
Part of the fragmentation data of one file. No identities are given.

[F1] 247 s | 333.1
66.0 208
75.8 219
83.2 254
121.0 255
161.9 244
182.6 239
221.1 378
333.1 999

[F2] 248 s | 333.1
50.3 210
52.6 208
72.9 230
80.1 229
91.5 212
100.8 218
112.3 217
119.9 235
150.1 236
179.1 252
221.1 262
230.0 999
241.2 240

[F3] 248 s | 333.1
63.6 164
81.1 161
84.6 139
91.4 163
127.4 145
164.9 139
182.2 137
216.7 766
223.3 156
248.9 142
271.1 222
287.1 159
304.2 221
333.1 999

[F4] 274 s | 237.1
75.4 288
90.9 276
105.9 514
147.2 318
152.0 418
196.2 328
201.3 284
218.4 999

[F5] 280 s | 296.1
53.0 241
53.1 288
67.3 274
91.0 252
106.8 313
106.8 280
157.4 273
189.1 614
190.1 999
217.2 986
234.7 267
261.5 327

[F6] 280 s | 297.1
56.1 853
69.6 885
72.7 814
97.1 881
172.9 878
190.1 874
221.1 999
250.5 884
268.3 909

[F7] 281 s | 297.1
50.3 281
53.0 273
67.7 271
87.3 277
122.2 292
162.0 275
189.1 378
190.1 499
192.2 257
217.2 999
228.9 284
266.0 268

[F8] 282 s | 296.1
53.4 963
57.6 844
80.2 879
84.2 950
109.4 941
127.7 999
220.6 980

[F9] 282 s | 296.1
68.1 481
82.0 457
94.7 492
107.2 469
189.1 711
217.2 999
217.2 998
245.9 457

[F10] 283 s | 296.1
71.5 615
97.0 569
139.1 562
147.2 564
217.3 572
221.1 999
292.1 600

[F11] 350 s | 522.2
54.6 248
60.4 206
62.9 204
67.1 437
101.3 212
109.1 999
117.6 232
147.0 255
221.1 448
224.9 295
235.8 262
386.5 238

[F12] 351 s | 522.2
79.9 753
91.5 745
163.5 799
166.3 838
221.1 999
231.8 815
233.0 854

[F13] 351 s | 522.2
60.4 98
89.9 130
98.3 139
109.1 538
149.0 133
177.4 132
186.3 117
215.1 999
250.6 100
310.1 127
340.3 105
350.1 497

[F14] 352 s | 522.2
54.7 417
57.1 376
75.1 435
86.9 412
92.2 408
109.1 999
140.3 412
221.1 456
242.0 446

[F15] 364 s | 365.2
73.5 648
98.9 793
124.1 694
129.1 699
178.3 910
221.1 999
223.9 854
226.6 880
316.2 738

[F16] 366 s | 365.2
50.5 449
62.2 366
67.1 999
109.1 565
124.8 494
153.1 492
221.1 931

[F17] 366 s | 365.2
52.9 125
109.1 658
119.6 130
211.1 244
216.3 349
216.3 448
304.3 165
365.2 999

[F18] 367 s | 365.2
51.4 160
52.0 147
66.7 187
78.8 177
81.2 165
109.1 691
116.5 177
211.1 287
216.3 999
251.1 169
280.3 185
305.9 188
365.2 228
